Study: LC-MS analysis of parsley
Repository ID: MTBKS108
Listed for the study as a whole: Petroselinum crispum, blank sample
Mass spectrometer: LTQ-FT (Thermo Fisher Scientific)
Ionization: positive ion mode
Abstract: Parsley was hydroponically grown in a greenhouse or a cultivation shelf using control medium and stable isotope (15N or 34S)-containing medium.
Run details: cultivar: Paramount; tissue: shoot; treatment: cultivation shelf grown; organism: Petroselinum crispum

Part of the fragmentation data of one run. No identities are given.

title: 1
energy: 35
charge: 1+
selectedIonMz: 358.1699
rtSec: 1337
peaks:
114.9993	57
150.0510	25
151.0500	34
208.8881	108
240.7825	23
258.0572	73
258.8768	276
294.2043	136
294.9931	999
339.2210	24
339.9163	67
340.7489	482

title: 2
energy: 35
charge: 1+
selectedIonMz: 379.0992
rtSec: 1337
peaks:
134.0882	182
181.1310	294
217.1581	126
247.0474	267
276.0750	166
277.1027	252
288.9767	156
291.1945	174
319.2108	174
330.2816	180
332.1657	180
333.1317	453
343.0294	243
348.8491	161
351.2938	289
360.1075	133
361.2544	999
369.2490	129

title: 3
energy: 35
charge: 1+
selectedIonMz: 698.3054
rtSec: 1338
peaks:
276.7162	128
285.8882	191
377.1163	219
379.2742	118
471.4623	295
481.8422	999
535.8979	615
580.3406	572
600.1450	377
616.6782	789
641.6461	359
656.5588	539
663.5283	256
680.1365	270
688.8367	920

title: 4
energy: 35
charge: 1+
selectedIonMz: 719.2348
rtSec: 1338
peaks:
319.1130	128
377.4011	217
395.4680	291
509.1507	128
552.8057	207
586.2359	172
587.1472	216
659.1261	110
699.4953	414
701.1614	999

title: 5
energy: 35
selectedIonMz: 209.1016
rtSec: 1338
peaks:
144.8701	86
162.9429	999
166.9621	35
167.9754	88
180.9703	52
190.9779	172
192.0291	26
193.0066	72
200.0725	27

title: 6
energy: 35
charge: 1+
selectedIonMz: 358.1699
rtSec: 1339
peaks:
115.0019	56
150.0402	30
151.1831	28
163.0298	23
178.8322	24
208.8944	114
226.1464	33
240.9996	26
258.1489	53
258.9186	282
294.8685	999
340.6545	495

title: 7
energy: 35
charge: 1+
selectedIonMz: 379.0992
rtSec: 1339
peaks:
114.9264	209
242.1544	177
242.8870	173
247.2703	999
250.1788	288
255.2337	247
263.2496	229
277.1167	177
279.0642	343
288.8614	318
307.1569	317
321.3063	207
330.8800	199
334.1553	220
341.2302	269
351.1817	177
360.0528	218
361.2137	678

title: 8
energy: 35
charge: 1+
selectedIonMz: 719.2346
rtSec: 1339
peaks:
456.2305	241
510.8643	199
531.0702	419
532.1771	138
541.0417	252
553.3349	498
554.9666	191
587.3698	466
673.1469	297
701.2314	999

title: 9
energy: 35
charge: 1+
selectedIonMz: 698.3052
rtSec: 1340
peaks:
509.1824	375
527.5093	562
554.9495	270
566.4688	999
567.0829	263
680.2053	531

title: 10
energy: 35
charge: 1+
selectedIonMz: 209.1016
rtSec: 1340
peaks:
134.9616	22
145.0314	115
153.0641	32
162.8999	999
165.0245	30
166.9587	24
168.0055	118
177.0718	26
181.1181	95
191.1074	281
192.8287	78

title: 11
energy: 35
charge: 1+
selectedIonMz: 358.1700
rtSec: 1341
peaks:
114.9116	65
149.9807	24
151.1065	28
178.8178	21
208.8803	107
226.0490	24
240.9557	22
257.7095	40
258.8444	325
294.8516	999
339.7888	67
340.7400	432

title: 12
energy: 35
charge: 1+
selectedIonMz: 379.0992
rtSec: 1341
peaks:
137.0654	317
181.0131	223
247.0378	698
249.0019	309
264.7736	309
275.9706	328
277.1006	309
278.9979	163
287.9576	179
307.0720	235
312.2155	176
312.9815	218
313.8090	185
317.0539	412
333.1865	587
361.0164	999
369.2518	446
370.1277	460

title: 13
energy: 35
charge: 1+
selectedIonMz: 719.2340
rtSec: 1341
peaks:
306.2668	158
376.9172	283
379.3431	811
403.4071	273
459.0720	150
525.2945	183
571.2184	487
596.1078	999

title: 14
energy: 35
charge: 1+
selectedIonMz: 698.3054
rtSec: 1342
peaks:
355.1700	270
458.9012	606
565.9788	756
678.6517	999

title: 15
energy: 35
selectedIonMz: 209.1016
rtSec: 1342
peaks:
145.0410	72
149.0009	21
153.0604	52
162.8894	999
165.1763	22
166.8341	39
167.8525	89
181.1005	76
191.0494	279
193.0926	62

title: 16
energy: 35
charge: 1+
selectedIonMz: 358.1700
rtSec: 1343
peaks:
114.9406	70
151.0615	36
208.8658	144
226.0226	30
258.0598	76
258.8936	311
294.1824	146
294.9188	999
340.0486	112
340.8481	452

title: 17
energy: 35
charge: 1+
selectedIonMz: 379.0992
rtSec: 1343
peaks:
151.1074	215
163.0457	210
181.8051	301
247.0733	999
259.2482	222
273.7256	349
276.9187	731
289.6960	355
294.2808	235
313.2365	298
317.0475	474
320.9853	313
333.2722	247
335.3851	562
342.7356	323
343.4173	243
361.1629	741
363.1354	306

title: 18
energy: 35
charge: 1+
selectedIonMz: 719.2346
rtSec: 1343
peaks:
223.2037	107
406.1008	345
551.0096	65
572.4996	351
585.1942	82
598.4061	87
639.6057	82
651.7289	866
672.8751	166
701.2637	999

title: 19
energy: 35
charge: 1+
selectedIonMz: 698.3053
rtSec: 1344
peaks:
292.8043	194
294.9799	735
328.1484	194
358.3289	220
369.2080	167
515.1251	340
535.5400	387
550.1970	507
652.1859	999
681.3452	325

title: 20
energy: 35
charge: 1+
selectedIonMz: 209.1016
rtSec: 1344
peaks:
144.9598	109
149.0550	55
162.9775	999
167.2100	37
168.0375	111
178.8941	23
181.0708	78
191.0177	261
192.0241	21
192.9371	35
200.0797	26

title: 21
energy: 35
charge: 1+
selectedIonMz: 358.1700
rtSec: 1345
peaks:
114.9665	63
150.0999	25
151.0044	39
163.0242	24
178.9428	33
208.8164	130
225.9984	34
241.0233	23
257.8074	49
258.7874	359
277.0094	20
294.2955	247
294.9952	999
339.7950	85
340.7030	509

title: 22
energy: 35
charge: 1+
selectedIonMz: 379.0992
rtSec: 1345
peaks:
137.0135	104
182.2196	163
215.9469	199
223.0790	108
247.0042	999
252.9479	154
254.8911	522
267.0338	121
275.0316	436
276.9797	187
290.7173	125
301.0797	445
307.0735	197
319.1344	225
333.1219	204
346.2596	172
360.4113	572
361.1883	163

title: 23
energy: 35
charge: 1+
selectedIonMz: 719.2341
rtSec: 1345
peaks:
343.2206	506
344.7771	168
396.0259	426
403.1074	564
422.6951	300
459.2115	186
517.2249	225
527.3758	461
553.1348	254
554.3289	160
603.5134	452
673.4167	999
701.4524	519

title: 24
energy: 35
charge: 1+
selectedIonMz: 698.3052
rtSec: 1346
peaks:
358.1464	660
401.8237	452
482.5427	177
579.8875	267
607.6319	224
608.4037	178
674.4074	999
679.8959	266

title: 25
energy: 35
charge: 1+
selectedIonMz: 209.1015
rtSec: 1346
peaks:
145.0074	112
148.9542	25
162.8379	999
181.0239	71
190.9941	272
193.0002	64

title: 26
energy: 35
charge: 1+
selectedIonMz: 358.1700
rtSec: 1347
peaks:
114.9597	87
150.1194	34
151.0843	47
162.9213	26
178.8586	35
208.9581	145
226.0880	33
240.9640	26
258.0550	73
258.8882	400
276.8674	36
295.0809	999
339.7922	117
340.7132	577

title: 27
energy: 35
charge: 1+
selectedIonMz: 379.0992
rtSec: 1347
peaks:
161.0360	201
181.0847	330
247.1356	999
248.9169	137
277.1935	298
289.0742	285
302.8289	249
305.1795	147
313.2202	133
316.8667	170
323.2388	140
324.9211	220
332.0870	201
333.1529	692
347.3943	332
360.1843	115
361.2296	707
369.2774	199

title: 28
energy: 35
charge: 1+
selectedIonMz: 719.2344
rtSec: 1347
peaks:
264.1730	175
365.2573	59
456.1088	75
474.3443	237
496.8961	153
527.2997	308
540.9998	110
569.1947	88
584.9672	261
601.0585	130
680.5276	210
701.2794	999

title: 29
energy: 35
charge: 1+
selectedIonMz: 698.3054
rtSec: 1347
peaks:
370.4323	174
483.6857	167
493.0031	229
520.4730	161
535.9379	363
572.3322	413
651.8554	176
662.0934	303
680.3657	999

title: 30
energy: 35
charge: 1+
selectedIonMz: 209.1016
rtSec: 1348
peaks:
137.9177	21
145.0243	68
149.0564	24
163.0148	999
164.9820	37
167.9806	95
173.2242	23
181.0891	58
191.0816	326
193.1285	44
200.0234	25

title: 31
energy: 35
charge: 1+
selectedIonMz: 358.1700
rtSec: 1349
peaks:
114.9739	82
150.0712	25
151.1028	52
162.9444	22
178.9753	22
208.7987	131
225.9798	25
258.0101	85
258.8712	352
294.2340	148
295.0322	999
340.2201	302
340.8848	311

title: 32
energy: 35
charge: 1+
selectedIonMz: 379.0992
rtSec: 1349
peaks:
137.1595	121
180.9812	89
231.0895	149
247.1469	999
250.1897	119
254.8886	185
279.1117	153
282.8017	94
287.8670	154
290.7831	173
295.1355	115
298.2641	118
333.0674	206
334.1893	203
335.2257	99
358.0871	151
360.3030	302
361.1564	529

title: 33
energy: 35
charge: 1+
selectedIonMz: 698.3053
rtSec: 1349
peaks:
363.2668	161
365.2592	100
527.6783	192
579.8605	100
584.2814	160
633.6547	999
635.4742	78
648.5479	171
652.2275	115

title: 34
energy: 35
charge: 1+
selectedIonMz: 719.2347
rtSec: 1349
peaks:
361.1799	532
378.8996	434
395.2370	787
527.5101	177
569.1077	999
585.1607	186
587.1915	291
687.0816	421

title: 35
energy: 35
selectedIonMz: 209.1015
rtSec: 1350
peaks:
144.9408	89
147.0618	26
162.8550	999
165.1326	39
166.9765	34
167.9637	65
181.0729	76
190.9873	273
192.0344	20
193.0369	55
200.0450	26

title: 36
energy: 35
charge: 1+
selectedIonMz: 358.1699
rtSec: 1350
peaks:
114.9298	65
150.0856	23
150.9977	43
162.8701	22
208.8933	118
226.0868	26
257.7628	23
258.7512	351
294.8761	999
339.2746	29
340.1138	118
340.7451	417

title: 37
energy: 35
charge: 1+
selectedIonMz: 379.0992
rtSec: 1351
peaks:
137.9947	214
180.9496	170
231.0161	227
246.9140	906
261.0673	177
277.1947	461
278.9921	308
288.1853	224
289.0161	231
312.8895	314
316.9448	559
332.1183	500
334.6528	186
349.2054	239
351.0403	150
360.2281	327
361.1510	999
370.2028	225

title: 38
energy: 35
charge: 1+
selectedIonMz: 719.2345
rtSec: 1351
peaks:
364.9836	77
378.7671	87
447.1531	265
490.5046	556
515.5226	153
531.3921	137
549.4581	893
553.0650	97
590.3648	242
604.9459	451
614.7918	235
701.3519	768
702.6667	999

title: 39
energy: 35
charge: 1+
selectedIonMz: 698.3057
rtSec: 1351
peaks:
257.1443	306
279.3423	303
383.1616	532
394.9860	745
442.7573	965
466.4676	610
493.9295	570
508.0557	643
522.5030	713
594.1085	999
637.3041	256
651.6715	359

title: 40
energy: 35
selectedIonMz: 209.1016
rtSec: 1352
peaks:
121.0799	32
139.0167	23
144.9912	88
150.0733	22
152.9697	37
162.9890	999
165.0659	26
166.9716	32
168.0213	93
180.9012	87
191.0210	300
193.0860	68
200.0919	40

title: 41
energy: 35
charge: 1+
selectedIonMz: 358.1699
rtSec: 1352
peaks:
114.9801	89
149.9878	31
151.0906	53
162.8455	21
178.9869	34
208.9037	155
226.0712	37
258.1094	109
258.8099	329
276.8482	23
295.0031	999
339.2592	39
340.0665	96
340.7260	486

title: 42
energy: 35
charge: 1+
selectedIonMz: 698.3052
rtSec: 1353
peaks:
252.3143	90
281.1370	339
322.8929	128
326.9847	417
526.8370	512
538.1619	999
550.0378	965
552.0303	229
566.5068	121
569.8893	127
651.8437	699
670.7645	394
680.4999	220
681.3835	238

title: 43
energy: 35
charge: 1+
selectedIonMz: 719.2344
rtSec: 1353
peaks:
248.1671	561
467.3306	255
586.8657	295
603.5609	999
637.3694	508
658.9943	212
674.1013	584

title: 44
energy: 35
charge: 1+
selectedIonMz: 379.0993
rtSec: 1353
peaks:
180.9514	392
185.8857	155
231.1511	342
247.1801	448
274.2188	258
289.1381	223
319.0107	181
332.2155	503
333.2567	524
334.1976	193
338.1880	198
342.2307	169
350.7401	492
359.0240	183
360.3564	459
361.0165	999
364.1596	280
369.3133	256

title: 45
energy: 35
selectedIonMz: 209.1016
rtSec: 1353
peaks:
145.0364	96
153.0462	38
162.9096	999
165.0897	38
167.0663	46
168.0185	98
180.9924	61
191.0096	293
192.0732	38
193.0279	77
199.9810	22

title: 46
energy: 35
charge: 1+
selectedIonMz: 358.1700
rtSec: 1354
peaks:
114.9966	55
149.9920	27
151.0679	37
162.8797	24
178.9961	23
208.8551	108
226.0334	26
258.1890	97
258.8521	280
276.8384	26
294.8178	999
339.7908	57
340.7878	438

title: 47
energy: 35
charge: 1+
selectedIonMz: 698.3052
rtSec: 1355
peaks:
306.6753	87
368.9519	999
410.9851	320
446.4612	218
508.1998	139
524.1710	386
566.2289	157
680.3123	898

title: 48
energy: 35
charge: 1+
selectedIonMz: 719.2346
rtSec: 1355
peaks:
295.3005	112
379.2079	72
394.9786	999
509.2996	171
511.2928	154
557.3237	151
578.8117	115
587.2145	51
643.7263	171
673.1014	130
674.0015	306
701.4965	441

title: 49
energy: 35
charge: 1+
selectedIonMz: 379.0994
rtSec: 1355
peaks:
229.2617	155
247.0556	293
261.2727	89
287.9933	105
289.1647	124
291.0884	53
301.0773	228
302.7490	51
313.0049	77
316.6785	127
323.1323	47
333.1635	256
333.8781	138
335.8450	89
349.0686	102
356.0572	170
360.2584	167
361.1857	999

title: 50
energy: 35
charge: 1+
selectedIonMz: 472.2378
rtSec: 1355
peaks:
174.1519	58
219.9603	26
241.2053	40
245.2549	33
258.9642	90
264.0251	394
279.0251	25
294.9037	240
302.0438	90
324.0767	74
339.7690	42
345.1220	26
349.9234	26
367.9999	999
395.0839	263
425.4938	75
426.1920	322
454.3767	36

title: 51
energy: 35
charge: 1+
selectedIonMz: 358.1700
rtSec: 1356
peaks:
114.9411	75
149.9438	22
151.0540	46
178.9666	26
208.8103	142
225.9919	24
241.0186	31
257.2595	23
258.2356	79
258.9064	283
276.7690	22
294.2887	249
294.9637	999
339.2903	25
339.9592	82
340.8214	475

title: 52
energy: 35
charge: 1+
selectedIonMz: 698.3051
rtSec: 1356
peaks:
283.1076	405
327.7178	353
395.0095	454
400.3010	437
496.3474	340
528.3087	999
536.2618	183
550.3812	634
630.0419	895
651.1945	289

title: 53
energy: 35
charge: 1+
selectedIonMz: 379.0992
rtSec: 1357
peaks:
137.1546	134
215.0831	106
222.0401	178
247.0849	780
255.0631	109
261.0452	312
265.1328	100
289.0562	400
304.6988	105
311.9810	142
317.2241	189
321.1631	149
323.1767	172
332.8548	281
335.0219	185
351.6823	203
360.0528	398
361.2186	999

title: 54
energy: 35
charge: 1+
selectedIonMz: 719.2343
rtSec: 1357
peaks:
467.5413	103
469.0518	87
557.2287	484
576.2463	999
586.7739	194
701.3143	250

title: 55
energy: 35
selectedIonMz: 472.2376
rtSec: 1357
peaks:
258.8150	57
264.0439	247
277.0802	27
279.0282	37
294.9005	114
302.2415	50
323.0424	26
324.0900	36
345.1107	39
362.1234	37
368.0521	999
368.9572	40
395.2114	217
406.2119	25
408.3683	27
425.0654	36
426.0916	246
453.6989	44

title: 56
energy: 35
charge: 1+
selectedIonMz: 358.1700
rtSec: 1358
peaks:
114.9188	64
149.9622	27
151.0775	29
162.9136	29
178.8549	24
208.8329	120
226.1249	23
257.7374	32
258.8062	388
294.2954	215
294.9962	999
339.9004	93
340.7030	509

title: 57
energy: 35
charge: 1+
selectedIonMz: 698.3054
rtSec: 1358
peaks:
300.0961	927
363.2050	397
442.4825	546
511.3170	474
515.0331	905
652.4925	999
680.9059	398

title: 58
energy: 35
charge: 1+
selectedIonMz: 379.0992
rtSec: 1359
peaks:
216.2359	306
247.0771	950
256.0800	320
257.8688	145
261.2149	342
272.1044	287
274.1724	271
276.7957	203
289.1027	284
290.0842	147
291.0364	135
320.7331	123
332.0859	308
350.8838	138
359.8414	125
360.9601	999
369.2196	122
370.1573	212

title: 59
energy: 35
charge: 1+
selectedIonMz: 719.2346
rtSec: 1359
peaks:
364.8121	415
378.0344	387
395.4462	999
396.2628	269
499.5206	641
526.8576	659
552.9163	323
557.1502	126
577.4597	288
605.3332	332
629.1058	116
675.3488	165
686.9101	327
693.7055	619

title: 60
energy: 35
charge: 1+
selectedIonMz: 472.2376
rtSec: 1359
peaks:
174.0316	48
258.7327	111
264.0223	372
294.7354	107
302.1594	56
310.1949	21
324.1669	45
339.8216	49
344.9037	48
368.0487	999
371.1607	26
379.8360	29
395.1487	215
408.3061	39
425.1003	66
426.1267	227
454.3222	59

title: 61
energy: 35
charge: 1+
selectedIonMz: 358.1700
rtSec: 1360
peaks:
114.9082	50
150.0006	23
151.0153	25
178.8882	21
208.7836	119
226.0545	22
240.9850	22
258.2044	90
258.9427	232
276.8322	21
294.8642	999
340.6685	435

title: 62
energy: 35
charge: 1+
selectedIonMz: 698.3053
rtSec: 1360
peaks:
352.2027	435
409.4569	816
418.4924	500
496.3168	150
515.5483	320
516.4742	568
566.1740	520
580.2667	503
581.0838	438
590.0935	574
600.2642	502
613.9944	92
668.8956	607
680.1515	212
688.9525	999

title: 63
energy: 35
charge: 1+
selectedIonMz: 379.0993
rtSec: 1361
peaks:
179.0747	156
181.8092	109
185.9647	120
218.8636	139
247.1540	719
260.9818	338
262.2865	93
275.9908	281
277.0844	258
278.8762	203
289.2069	257
307.3673	143
315.1314	155
333.0563	542
335.0700	98
343.0114	144
349.0030	171
360.8652	999

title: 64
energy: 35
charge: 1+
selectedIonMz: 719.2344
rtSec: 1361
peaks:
295.0145	340
364.3443	390
395.0662	197
436.8280	182
544.3318	307
553.2663	450
570.9910	96
586.7527	95
614.5273	115
701.4974	268
713.0450	999

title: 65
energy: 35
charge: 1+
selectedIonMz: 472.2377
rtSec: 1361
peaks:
258.7311	69
264.1003	524
276.9177	42
294.9208	134
302.0016	81
323.1257	69
324.0630	57
339.1725	32
339.9344	44
345.0456	43
368.0528	999
368.9846	40
378.9434	31
380.0840	37
395.1426	330
425.1815	78
426.1833	401
453.7749	59

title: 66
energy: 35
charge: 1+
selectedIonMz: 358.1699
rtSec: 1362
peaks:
114.9866	66
132.8870	22
150.0473	35
150.9815	55
208.8052	125
226.0290	34
240.7718	25
257.9755	61
258.8002	341
294.3309	243
294.9882	999

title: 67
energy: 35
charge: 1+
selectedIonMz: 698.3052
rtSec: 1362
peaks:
265.0558	138
268.1754	120
313.3082	204
460.1548	230
504.0828	194
521.3752	246
536.2358	999
565.1650	138
566.1130	256
567.0806	480
599.3815	259
599.9952	400
606.0787	138
610.1115	321
680.3203	732

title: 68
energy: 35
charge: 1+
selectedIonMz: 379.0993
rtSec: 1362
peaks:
164.1222	167
231.0726	200
244.1678	136
247.0481	999
249.3114	111
260.9395	302
274.2307	263
276.0888	304
277.0131	185
278.9280	149
289.0257	157
316.0690	165
316.9624	257
319.2839	204
333.0724	146
334.2362	352
350.7315	197
361.2639	488

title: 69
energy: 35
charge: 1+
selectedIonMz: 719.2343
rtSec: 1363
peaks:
337.1291	328
365.2929	265
438.4960	332
509.3751	732
532.0175	230
539.6645	333
541.3444	402
548.4827	977
552.9493	217
584.7780	135
586.4514	183
601.1462	816
700.9725	999

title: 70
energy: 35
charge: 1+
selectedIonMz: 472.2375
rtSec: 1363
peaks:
173.9360	32
258.9959	42
264.1361	348
276.8571	32
279.1281	52
294.9418	157
302.1061	81
322.8740	113
324.2032	45
335.0782	31
339.9928	37
368.1124	999
369.2628	52
378.9520	50
395.1188	244
425.1369	243
426.1264	191
453.4174	38

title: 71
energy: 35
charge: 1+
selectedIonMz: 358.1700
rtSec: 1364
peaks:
115.0062	78
150.0997	23
151.1033	52
163.0466	21
179.0176	25
208.8820	136
226.0849	38
257.9018	33
258.7330	385
294.2652	210
294.9327	999
339.6955	55
340.6960	555

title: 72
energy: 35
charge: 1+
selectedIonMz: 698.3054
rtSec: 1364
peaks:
221.0732	135
334.1561	126
363.4014	117
446.0457	90
520.1857	217
526.7408	999
536.0504	434
543.1474	223
568.5958	199
580.2429	117
652.1729	354
654.5075	461
680.4374	279

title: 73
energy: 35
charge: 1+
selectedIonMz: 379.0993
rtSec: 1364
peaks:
180.9637	206
247.1060	999
259.2238	403
260.7560	243
272.0175	183
278.9485	246
287.8151	171
289.0924	360
314.1256	150
315.0353	159
316.2610	120
317.2557	172
319.0464	250
332.2675	132
332.9819	125
343.0899	232
361.0654	829
363.8823	267

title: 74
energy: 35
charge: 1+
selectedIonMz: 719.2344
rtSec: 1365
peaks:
362.7758	185
376.2957	177
378.2633	390
395.2128	237
510.7875	120
549.1287	244
553.3719	75
583.4200	45
585.2491	230
590.6246	148
601.3309	224
612.4391	77
630.2982	89
701.3439	999
